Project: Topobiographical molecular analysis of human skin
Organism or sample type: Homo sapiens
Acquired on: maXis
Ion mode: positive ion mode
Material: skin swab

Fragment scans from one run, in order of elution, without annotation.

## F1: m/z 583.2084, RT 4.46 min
big peaks: 581.2740, 581.3509, 580.3476, 117.0675, 533.3588, 580.2960, 165.0683, 564.3959, 548.3076, 579.3531, 302.1852, 458.1920, 249.1598, 290.1533.

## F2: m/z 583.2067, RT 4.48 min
big peaks: 581.3672, 261.1476, 143.0845, 287.1595, 505.1324, 105.0680, 475.6982, 137.0931, 223.0886, 309.1639, 365.1492, 549.3202, 267.1573, 418.2070.

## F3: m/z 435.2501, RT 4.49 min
big peaks: 433.2519, 433.2167, 399.2369, 235.1279, 220.1201, 279.1438, 125.0575, 278.1449, 429.1990. mid-size peaks: 137.0931, 248.1753, 295.1553, 109.1002, 147.0421.

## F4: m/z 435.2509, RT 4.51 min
big peaks: 227.1240, 245.1307, 109.0616, 195.0999, 433.2495, 184.0204, 417.2681, 91.0533, 255.0914, 416.7322, 363.2186, 399.2325, 417.7434, 432.2688.

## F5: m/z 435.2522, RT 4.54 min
big peaks: 433.2566, 399.2364, 433.1827, 417.2614, 227.1282, 299.1924, 262.1765, 147.0781, 167.0794, 233.1534, 163.0005, 353.1421, 131.0846, 241.1496.

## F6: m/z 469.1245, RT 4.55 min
big peaks: 261.1073, 467.2651, 307.1893, 267.1517, 419.2768, 435.2691, 272.1002, 466.2477, 246.0594, 259.9761, 431.2965, 92.0520, 165.0325, 239.1215.

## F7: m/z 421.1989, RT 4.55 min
big peaks: 419.2780, 419.2361, 211.0897, 105.0313, 233.1135, 261.1095, 400.2418, 209.1515, 385.2570, 223.0974, 217.1450, 365.1412, 181.1246, 419.2008.

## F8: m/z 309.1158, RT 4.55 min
big peaks: 307.1857, 275.1941, 149.0960, 115.0541, 121.0634, 307.1474, 221.1122, 121.1050, 129.0666, 200.9555, 201.1102, 217.0981, 247.1646, 274.1846.

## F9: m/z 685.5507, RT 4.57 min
big peaks: 240.2280, 343.2936, 344.2976, 241.2319. mid-size peaks: 105.0700, 683.3969, 683.3311, 323.0381, 228.1324, 258.0787, 487.2764, 122.0740, 683.4778, 139.0790.

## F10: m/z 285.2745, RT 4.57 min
big peaks: 240.2319, 178.9984, 270.1721, 211.1663, 145.1269, 199.0044, 147.1168, 161.1342, 95.0828, 107.0808, 133.0886, 156.1025, 167.0976, 250.1525.

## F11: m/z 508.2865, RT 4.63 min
big peaks: 273.1669, 473.2707, 401.2145, 111.0418, 402.2192, 474.2747. mid-size peaks: 201.1080, 274.1707, 491.2820, 101.0581, 475.2796, 129.0513, 291.1767, 265.1185.

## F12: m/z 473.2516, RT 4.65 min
big peaks: 401.2148, 201.1102. mid-size peaks: 402.2202, 101.0569, 273.1665, 183.1000, 453.2440, 255.1556, 111.0421, 261.1078, 202.1140, 137.0966. small peaks: 403.2189, 453.3317.
